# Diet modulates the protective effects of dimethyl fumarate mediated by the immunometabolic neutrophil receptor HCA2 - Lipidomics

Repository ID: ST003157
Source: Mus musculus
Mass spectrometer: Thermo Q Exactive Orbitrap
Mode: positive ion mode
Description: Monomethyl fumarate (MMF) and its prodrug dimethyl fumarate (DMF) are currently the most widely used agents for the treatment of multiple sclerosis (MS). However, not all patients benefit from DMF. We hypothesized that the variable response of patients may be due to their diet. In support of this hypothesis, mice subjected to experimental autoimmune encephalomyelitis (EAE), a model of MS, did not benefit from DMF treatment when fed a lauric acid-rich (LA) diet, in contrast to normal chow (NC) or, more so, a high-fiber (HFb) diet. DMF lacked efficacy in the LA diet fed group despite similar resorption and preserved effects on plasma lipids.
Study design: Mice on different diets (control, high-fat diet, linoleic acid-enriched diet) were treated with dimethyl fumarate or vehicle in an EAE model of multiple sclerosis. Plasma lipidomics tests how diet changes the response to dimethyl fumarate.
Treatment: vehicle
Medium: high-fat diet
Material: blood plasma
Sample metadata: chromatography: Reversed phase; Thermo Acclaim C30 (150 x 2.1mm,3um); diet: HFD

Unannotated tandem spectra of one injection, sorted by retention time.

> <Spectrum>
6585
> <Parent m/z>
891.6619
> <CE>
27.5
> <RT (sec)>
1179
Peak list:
	82.989 | 135
	91.953 | 444
	208.109 | 131
	210.105 | 133
	255.227 | 131
	543.445 | 212
	823.109 | 142
	823.682 | 999

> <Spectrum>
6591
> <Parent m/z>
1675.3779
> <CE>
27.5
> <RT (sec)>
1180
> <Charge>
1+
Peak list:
	162.338 | 166
	177.286 | 197
	192.234 | 191
	213.192 | 185
	231.692 | 210
	269.469 | 242
	453.199 | 284
	466.048 | 309
	873.701 | 542
	899.715 | 999
	900.718 | 569
	926.741 | 375
	977.676 | 330

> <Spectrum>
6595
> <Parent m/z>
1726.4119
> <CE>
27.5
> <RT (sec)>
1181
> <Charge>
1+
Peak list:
	337.275 | 38
	541.426 | 34
	599.507 | 82
	600.506 | 37
	621.487 | 173
	622.493 | 69
	623.505 | 84
	645.488 | 270
	646.490 | 105
	823.680 | 275
	824.682 | 172
	899.715 | 35
	925.728 | 999
	926.732 | 710

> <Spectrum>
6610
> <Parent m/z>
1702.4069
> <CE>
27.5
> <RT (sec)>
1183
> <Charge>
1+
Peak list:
	569.458 | 148
	573.491 | 115
	595.468 | 235
	599.508 | 97
	621.485 | 260
	645.488 | 94
	646.492 | 68
	798.669 | 112
	849.697 | 897
	875.712 | 999
	900.719 | 96
	925.728 | 273
	926.733 | 438
	927.734 | 164

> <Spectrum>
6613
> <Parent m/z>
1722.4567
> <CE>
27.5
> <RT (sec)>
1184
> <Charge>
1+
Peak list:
	121.102 | 159
	203.181 | 217
	263.238 | 178
	287.239 | 262
	337.275 | 374
	420.948 | 165
	519.449 | 299
	521.457 | 377
	547.471 | 249
	573.495 | 233
	599.505 | 999
	600.512 | 362
	623.509 | 415
	1694.581 | 182

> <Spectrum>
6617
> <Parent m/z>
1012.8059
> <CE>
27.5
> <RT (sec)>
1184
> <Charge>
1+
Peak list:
	91.949 | 999
	91.955 | 760
	144.008 | 376
	163.183 | 367
	186.083 | 320
	261.070 | 321
	294.734 | 331
	305.228 | 341
	337.718 | 337
	384.439 | 371
	427.708 | 365
	685.332 | 423
	757.308 | 458
	827.546 | 316

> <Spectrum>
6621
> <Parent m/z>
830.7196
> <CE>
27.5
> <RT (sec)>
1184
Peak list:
	91.948 | 718
	91.954 | 999
	95.086 | 787
	109.101 | 388
	124.120 | 341
	125.871 | 391
	184.074 | 958
	284.299 | 523
	438.817 | 530
	529.354 | 441

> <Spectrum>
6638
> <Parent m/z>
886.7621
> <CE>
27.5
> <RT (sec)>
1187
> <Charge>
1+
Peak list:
	91.947 | 266
	91.953 | 999
	197.936 | 120
	204.176 | 134
	635.535 | 122
	655.642 | 150

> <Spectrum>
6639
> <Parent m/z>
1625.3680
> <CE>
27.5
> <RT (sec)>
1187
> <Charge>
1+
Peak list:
	160.695 | 302
	210.447 | 343
	254.452 | 466
	319.251 | 375
	329.913 | 457
	353.664 | 482
	381.140 | 442
	619.171 | 457
	797.673 | 759
	823.679 | 670
	849.701 | 999
	850.701 | 942
	1223.143 | 712

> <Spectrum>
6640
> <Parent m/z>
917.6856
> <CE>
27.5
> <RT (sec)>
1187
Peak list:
	91.953 | 567
	115.042 | 119
	486.138 | 149
	549.078 | 142
	569.455 | 235
	849.695 | 999

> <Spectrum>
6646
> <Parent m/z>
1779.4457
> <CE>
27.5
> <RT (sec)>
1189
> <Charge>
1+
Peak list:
	595.472 | 159
	599.505 | 149
	621.486 | 228
	622.493 | 92
	645.488 | 145
	647.507 | 98
	875.712 | 430
	876.717 | 272
	899.709 | 93
	901.729 | 112
	925.728 | 999
	926.733 | 543
	951.744 | 196
	952.746 | 106

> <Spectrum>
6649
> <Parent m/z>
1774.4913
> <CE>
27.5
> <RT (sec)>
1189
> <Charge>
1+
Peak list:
	123.117 | 178
	133.102 | 145
	135.117 | 181
	163.148 | 156
	203.180 | 186
	263.237 | 162
	337.274 | 263
	339.292 | 248
	547.475 | 145
	573.489 | 890
	574.495 | 292
	599.505 | 999
	600.506 | 332
	623.505 | 189

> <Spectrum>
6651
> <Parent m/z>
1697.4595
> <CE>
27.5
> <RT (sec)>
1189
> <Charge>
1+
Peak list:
	123.117 | 138
	135.117 | 124
	149.133 | 134
	163.148 | 115
	263.238 | 188
	547.475 | 630
	548.477 | 303
	571.476 | 152
	573.490 | 999
	574.498 | 323
	599.505 | 969
	600.505 | 353
	1402.056 | 125
	1500.144 | 122

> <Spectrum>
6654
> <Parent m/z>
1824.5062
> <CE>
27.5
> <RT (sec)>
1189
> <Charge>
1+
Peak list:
	337.278 | 268
	397.222 | 290
	456.541 | 314
	470.787 | 267
	573.493 | 275
	599.507 | 999
	621.491 | 393
	649.514 | 274
	875.711 | 412
	876.722 | 409
	877.739 | 361
	901.728 | 417
	1051.073 | 286
	1252.886 | 476

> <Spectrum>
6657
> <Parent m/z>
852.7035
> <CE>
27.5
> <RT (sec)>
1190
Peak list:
	91.948 | 278
	91.954 | 285
	105.940 | 173
	126.985 | 151
	794.021 | 174
	852.713 | 999

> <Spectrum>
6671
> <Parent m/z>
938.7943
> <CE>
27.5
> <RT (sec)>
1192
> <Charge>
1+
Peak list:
	91.953 | 999
	95.086 | 377
	440.085 | 421
	481.711 | 446
	634.644 | 467
	663.962 | 519

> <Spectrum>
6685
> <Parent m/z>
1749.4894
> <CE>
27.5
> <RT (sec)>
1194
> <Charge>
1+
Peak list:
	121.101 | 62
	123.117 | 69
	133.101 | 47
	149.133 | 48
	161.133 | 44
	245.227 | 52
	263.237 | 125
	337.274 | 70
	573.490 | 317
	574.493 | 86
	575.506 | 63
	599.505 | 999
	600.509 | 333
	601.524 | 70

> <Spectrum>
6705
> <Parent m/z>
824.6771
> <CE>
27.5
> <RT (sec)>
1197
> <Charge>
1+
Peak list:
	91.950 | 999
	91.955 | 315
	113.849 | 362
	134.928 | 369
	167.064 | 318
	512.144 | 408
	514.080 | 463
	712.772 | 380
	824.680 | 805

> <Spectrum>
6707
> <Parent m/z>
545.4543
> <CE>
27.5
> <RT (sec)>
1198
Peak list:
	60.059 | 318
	69.070 | 357
	81.070 | 588
	91.950 | 999
	189.012 | 360
	204.179 | 396
	216.013 | 367
	306.993 | 384
	477.821 | 389

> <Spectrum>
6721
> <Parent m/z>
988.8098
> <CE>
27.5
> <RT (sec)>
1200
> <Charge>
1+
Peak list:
	91.950 | 999
	109.645 | 201
	295.589 | 203
	299.469 | 200
	938.846 | 234

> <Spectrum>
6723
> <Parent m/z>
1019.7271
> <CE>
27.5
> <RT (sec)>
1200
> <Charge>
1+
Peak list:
	71.944 | 28
	91.949 | 144
	91.955 | 52
	107.086 | 36
	327.231 | 60
	339.290 | 92
	357.866 | 37
	625.518 | 50
	647.502 | 311
	669.487 | 68
	951.746 | 999

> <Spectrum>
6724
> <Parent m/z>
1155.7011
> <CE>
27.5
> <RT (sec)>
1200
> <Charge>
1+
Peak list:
	90.977 | 999
	91.948 | 172
	91.954 | 209
	158.965 | 778
	220.249 | 82
	226.953 | 312
	262.824 | 82
	269.869 | 92
	319.950 | 90
	334.028 | 95
	372.040 | 81
	877.675 | 106
	951.728 | 181

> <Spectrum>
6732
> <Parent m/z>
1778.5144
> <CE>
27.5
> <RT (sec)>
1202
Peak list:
	163.148 | 87
	263.238 | 93
	337.274 | 90
	574.495 | 113
	575.502 | 90
	597.488 | 120
	598.501 | 112
	599.506 | 411
	600.503 | 304
	601.518 | 158
	647.505 | 93
	875.710 | 365
	925.727 | 999
	951.755 | 134

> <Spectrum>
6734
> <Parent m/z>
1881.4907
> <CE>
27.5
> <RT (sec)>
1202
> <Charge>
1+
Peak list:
	339.291 | 52
	625.527 | 53
	647.503 | 280
	648.502 | 72
	669.488 | 106
	671.506 | 27
	951.540 | 25
	951.745 | 999
	952.749 | 459
	977.763 | 25

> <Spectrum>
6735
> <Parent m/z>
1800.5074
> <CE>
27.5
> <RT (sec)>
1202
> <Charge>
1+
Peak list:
	133.101 | 409
	135.117 | 248
	147.117 | 238
	203.180 | 607
	269.228 | 264
	313.275 | 321
	337.275 | 262
	339.290 | 999
	575.504 | 774
	597.491 | 357
	599.505 | 466
	600.510 | 246
	601.523 | 277
	625.522 | 885

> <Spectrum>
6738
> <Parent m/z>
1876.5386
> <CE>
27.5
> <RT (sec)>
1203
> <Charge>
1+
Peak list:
	133.102 | 306
	145.102 | 130
	147.117 | 125
	171.118 | 190
	185.133 | 124
	203.181 | 586
	269.229 | 163
	287.239 | 122
	339.290 | 999
	340.296 | 154
	361.276 | 160
	625.521 | 839
	626.527 | 173
	647.503 | 127

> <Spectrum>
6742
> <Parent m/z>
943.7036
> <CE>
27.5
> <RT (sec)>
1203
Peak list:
	91.952 | 798
	573.493 | 97
	597.486 | 91
	619.469 | 112
	675.506 | 92
	798.236 | 105
	875.710 | 999

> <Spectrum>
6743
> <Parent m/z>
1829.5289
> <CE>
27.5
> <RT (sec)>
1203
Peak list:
	131.085 | 241
	133.102 | 263
	203.180 | 217
	339.291 | 460
	340.294 | 222
	352.974 | 267
	436.482 | 244
	599.511 | 262
	602.517 | 405
	625.522 | 516
	626.526 | 534
	627.527 | 272
	925.731 | 999
	951.748 | 814

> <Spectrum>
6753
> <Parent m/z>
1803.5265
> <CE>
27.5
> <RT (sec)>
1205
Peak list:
	203.179 | 642
	243.213 | 374
	263.763 | 350
	301.248 | 328
	337.275 | 500
	515.820 | 374
	599.506 | 779
	600.508 | 773
	601.523 | 380
	625.523 | 999
	626.115 | 359
	626.528 | 447
	1410.286 | 425
	1653.856 | 460

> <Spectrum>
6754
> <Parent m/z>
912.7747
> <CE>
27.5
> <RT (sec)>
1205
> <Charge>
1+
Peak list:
	91.949 | 999
	91.954 | 655
	95.086 | 364
	109.101 | 436
	670.444 | 533
	769.252 | 502

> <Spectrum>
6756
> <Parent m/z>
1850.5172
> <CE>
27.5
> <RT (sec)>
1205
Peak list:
	164.039 | 488
	180.260 | 509
	191.303 | 530
	197.997 | 573
	203.181 | 836
	208.769 | 593
	267.658 | 584
	279.218 | 549
	290.272 | 599
	321.261 | 588
	441.472 | 779
	610.053 | 750
	788.454 | 862
	1637.357 | 999

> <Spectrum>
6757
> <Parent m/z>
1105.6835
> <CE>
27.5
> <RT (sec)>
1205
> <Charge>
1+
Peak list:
	90.977 | 999
	91.949 | 652
	91.955 | 384
	158.964 | 701
	176.871 | 113
	178.908 | 107
	226.952 | 191
	228.918 | 128
	315.884 | 138
	601.331 | 140
	901.726 | 225
	1033.647 | 171

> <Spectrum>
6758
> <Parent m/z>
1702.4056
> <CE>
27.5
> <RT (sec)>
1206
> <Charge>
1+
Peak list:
	142.105 | 143
	160.509 | 165
	849.697 | 826
	850.706 | 619
	875.717 | 999
	876.723 | 660
	1170.925 | 269
	1632.868 | 342

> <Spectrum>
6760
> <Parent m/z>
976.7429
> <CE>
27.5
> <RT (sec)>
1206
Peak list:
	81.070 | 427
	91.954 | 842
	229.995 | 329
	264.271 | 319
	382.739 | 356
	387.379 | 305
	976.736 | 999

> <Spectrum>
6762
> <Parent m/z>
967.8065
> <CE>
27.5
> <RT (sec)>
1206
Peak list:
	91.949 | 999
	91.955 | 474
	95.086 | 255
	113.011 | 268
	262.744 | 361
	435.329 | 271
	510.155 | 305
	779.489 | 380

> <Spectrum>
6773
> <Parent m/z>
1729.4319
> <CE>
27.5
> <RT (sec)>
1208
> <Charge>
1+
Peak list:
	172.342 | 115
	174.146 | 117
	184.105 | 127
	501.952 | 142
	593.460 | 186
	597.489 | 279
	723.208 | 159
	849.696 | 680
	850.705 | 233
	875.711 | 999
	876.716 | 731
	901.734 | 655
	902.736 | 299
	1514.123 | 201

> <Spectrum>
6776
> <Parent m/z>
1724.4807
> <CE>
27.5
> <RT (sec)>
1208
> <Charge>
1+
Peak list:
	158.663 | 491
	181.314 | 504
	206.726 | 504
	222.170 | 542
	270.729 | 544
	282.751 | 585
	313.271 | 636
	473.766 | 820
	511.564 | 801
	571.477 | 887
	575.509 | 936
	834.444 | 797
	1317.796 | 844
	1572.692 | 999

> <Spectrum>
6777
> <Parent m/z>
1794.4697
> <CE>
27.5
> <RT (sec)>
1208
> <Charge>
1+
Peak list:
	129.841 | 149
	149.903 | 180
	170.124 | 176
	193.847 | 192
	282.467 | 254
	316.755 | 255
	562.138 | 327
	889.733 | 480
	927.750 | 999
	970.641 | 300

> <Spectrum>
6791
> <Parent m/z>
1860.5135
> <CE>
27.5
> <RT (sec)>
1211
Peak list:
	623.506 | 246
	648.510 | 245
	673.518 | 250
	674.521 | 249
	903.741 | 312
	927.755 | 627
	928.751 | 902
	929.751 | 404
	953.757 | 907
	954.764 | 999
	955.767 | 321
	978.764 | 330
	979.771 | 521
	980.778 | 343

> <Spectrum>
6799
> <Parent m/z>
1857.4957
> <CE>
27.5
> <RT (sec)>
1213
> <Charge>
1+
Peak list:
	621.483 | 73
	645.490 | 69
	647.503 | 291
	673.520 | 218
	695.503 | 112
	696.512 | 63
	901.729 | 473
	902.740 | 155
	927.740 | 194
	928.753 | 91
	951.747 | 279
	952.747 | 102
	977.759 | 999
	978.766 | 435

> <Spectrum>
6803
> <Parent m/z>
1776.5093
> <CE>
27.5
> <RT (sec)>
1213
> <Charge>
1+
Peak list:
	123.117 | 83
	133.102 | 119
	175.148 | 72
	203.180 | 217
	239.238 | 71
	263.238 | 72
	269.228 | 189
	287.238 | 141
	313.275 | 213
	337.275 | 199
	575.506 | 999
	576.508 | 287
	599.507 | 151
	623.505 | 165

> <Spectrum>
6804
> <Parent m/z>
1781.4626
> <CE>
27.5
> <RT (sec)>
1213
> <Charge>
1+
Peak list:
	327.230 | 31
	575.507 | 76
	576.506 | 32
	597.488 | 145
	598.490 | 42
	621.485 | 85
	622.494 | 30
	623.504 | 44
	645.488 | 153
	646.490 | 44
	875.708 | 33
	901.729 | 999
	902.732 | 585
	927.741 | 56

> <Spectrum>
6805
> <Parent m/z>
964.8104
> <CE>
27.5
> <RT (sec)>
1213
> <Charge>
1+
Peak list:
	79.045 | 420
	91.948 | 999
	91.954 | 779
	193.081 | 384
	206.919 | 450
	252.044 | 386

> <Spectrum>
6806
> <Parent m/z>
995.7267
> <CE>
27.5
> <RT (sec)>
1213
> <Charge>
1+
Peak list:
	91.951 | 144
	95.086 | 31
	103.082 | 55
	400.022 | 29
	410.374 | 28
	513.762 | 32
	601.520 | 89
	623.504 | 149
	625.515 | 32
	645.490 | 114
	647.499 | 93
	674.545 | 27
	892.720 | 28
	927.745 | 999

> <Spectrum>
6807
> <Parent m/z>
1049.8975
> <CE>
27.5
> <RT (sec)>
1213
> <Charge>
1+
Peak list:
	86.097 | 80
	91.953 | 42
	125.000 | 23
	184.074 | 999

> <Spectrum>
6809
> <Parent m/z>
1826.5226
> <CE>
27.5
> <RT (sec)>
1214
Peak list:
	133.102 | 248
	176.605 | 267
	194.237 | 234
	203.180 | 483
	253.098 | 306
	265.253 | 362
	279.284 | 281
	464.009 | 438
	575.505 | 474
	599.505 | 515
	601.520 | 999
	624.826 | 415
	625.522 | 612
	1685.061 | 547

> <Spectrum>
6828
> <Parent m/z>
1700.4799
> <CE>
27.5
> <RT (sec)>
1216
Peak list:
	203.180 | 230
	263.238 | 129
	287.238 | 146
	313.275 | 246
	337.276 | 155
	523.475 | 167
	547.477 | 204
	549.493 | 145
	573.488 | 179
	575.505 | 999
	576.513 | 264
	599.508 | 116
	601.523 | 227
	623.508 | 156

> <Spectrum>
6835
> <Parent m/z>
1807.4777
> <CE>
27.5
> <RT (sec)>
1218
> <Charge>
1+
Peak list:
	575.503 | 149
	601.519 | 410
	602.527 | 481
	603.529 | 236
	623.509 | 207
	645.490 | 185
	647.502 | 165
	901.728 | 693
	902.730 | 398
	927.745 | 999
	928.751 | 476
	951.743 | 134
	977.758 | 294
	978.761 | 170

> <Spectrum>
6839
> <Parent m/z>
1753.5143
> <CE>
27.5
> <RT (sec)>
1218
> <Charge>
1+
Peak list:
	121.102 | 79
	123.117 | 62
	135.117 | 75
	149.133 | 52
	263.237 | 111
	265.253 | 78
	337.275 | 65
	339.290 | 47
	573.490 | 227
	575.505 | 440
	576.508 | 95
	599.506 | 394
	601.521 | 999
	602.524 | 69

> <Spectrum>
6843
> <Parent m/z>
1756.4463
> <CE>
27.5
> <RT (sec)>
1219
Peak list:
	263.238 | 196
	573.490 | 192
	574.493 | 177
	575.504 | 477
	576.509 | 440
	577.512 | 149
	599.505 | 440
	600.509 | 569
	601.519 | 987
	602.524 | 999
	603.528 | 406
	877.729 | 177
	901.727 | 351
	927.744 | 302

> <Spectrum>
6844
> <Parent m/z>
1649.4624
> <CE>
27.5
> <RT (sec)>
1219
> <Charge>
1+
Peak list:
	522.458 | 134
	523.476 | 373
	524.482 | 141
	547.475 | 642
	549.491 | 670
	550.496 | 224
	573.489 | 563
	574.494 | 267
	575.507 | 999
	576.509 | 390
	601.522 | 447
	602.527 | 322
	603.542 | 226
	618.092 | 131

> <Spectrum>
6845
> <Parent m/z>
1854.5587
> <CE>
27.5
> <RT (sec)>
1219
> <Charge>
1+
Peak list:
	133.102 | 222
	339.291 | 226
	575.508 | 390
	599.504 | 263
	601.520 | 923
	602.527 | 335
	651.535 | 304
	903.742 | 700
	904.740 | 999
	905.755 | 290
	1369.203 | 252
	1449.927 | 265
	1543.292 | 276
	1807.602 | 214

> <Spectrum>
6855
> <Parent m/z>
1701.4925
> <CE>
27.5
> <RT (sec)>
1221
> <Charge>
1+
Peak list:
	121.102 | 73
	123.117 | 91
	263.237 | 145
	547.475 | 133
	549.489 | 299
	550.492 | 95
	573.490 | 291
	574.493 | 97
	575.505 | 999
	576.508 | 388
	599.506 | 416
	600.509 | 174
	601.522 | 265
	602.524 | 116

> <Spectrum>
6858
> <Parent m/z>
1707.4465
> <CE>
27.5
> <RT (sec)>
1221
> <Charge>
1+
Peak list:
	575.504 | 127
	576.510 | 53
	595.472 | 57
	597.486 | 201
	598.494 | 66
	599.509 | 72
	621.486 | 103
	825.700 | 93
	851.713 | 627
	852.716 | 389
	877.729 | 999
	878.733 | 612
	903.744 | 166
	904.754 | 97

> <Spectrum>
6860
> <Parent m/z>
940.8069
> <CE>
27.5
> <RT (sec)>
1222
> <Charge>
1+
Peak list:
	91.949 | 999
	95.086 | 281
	97.937 | 281
	102.021 | 221
	141.050 | 234
	264.269 | 311
	275.815 | 254
	281.150 | 250
	423.889 | 297
	525.301 | 263
	761.524 | 308
	800.729 | 257

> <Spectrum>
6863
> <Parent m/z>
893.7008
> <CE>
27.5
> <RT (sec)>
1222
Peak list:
	91.951 | 999
	203.180 | 271
	391.401 | 195
	463.983 | 189
	779.554 | 264
	866.503 | 248

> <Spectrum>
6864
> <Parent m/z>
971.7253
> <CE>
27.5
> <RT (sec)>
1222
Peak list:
	81.070 | 42
	91.949 | 76
	93.071 | 37
	95.086 | 54
	234.778 | 41
	263.234 | 39
	287.040 | 44
	599.498 | 84
	601.520 | 115
	621.489 | 52
	623.505 | 222
	631.319 | 36
	903.574 | 55
	903.744 | 999

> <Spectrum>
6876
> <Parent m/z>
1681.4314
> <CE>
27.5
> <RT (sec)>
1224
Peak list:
	118.628 | 63
	184.386 | 97
	377.156 | 139
	420.406 | 118
	545.447 | 117
	575.500 | 163
	597.489 | 190
	621.488 | 223
	822.155 | 143
	825.703 | 403
	826.701 | 268
	851.720 | 238
	877.727 | 999
	878.727 | 676

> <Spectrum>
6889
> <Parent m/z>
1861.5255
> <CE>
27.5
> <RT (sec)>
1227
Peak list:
	533.222 | 119
	648.518 | 157
	649.522 | 155
	673.514 | 134
	675.538 | 163
	903.748 | 402
	928.756 | 165
	929.759 | 278
	930.242 | 120
	953.766 | 544
	954.776 | 304
	979.778 | 999
	980.778 | 599
	1005.796 | 143

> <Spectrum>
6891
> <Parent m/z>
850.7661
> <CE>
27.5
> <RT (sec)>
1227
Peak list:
	81.070 | 747
	84.089 | 393
	91.949 | 999
	91.955 | 773
	95.086 | 766
	96.089 | 802
	101.861 | 364
	109.102 | 618
	134.105 | 382
	274.939 | 398
	552.502 | 478
	565.842 | 535
	577.510 | 467
	579.516 | 484
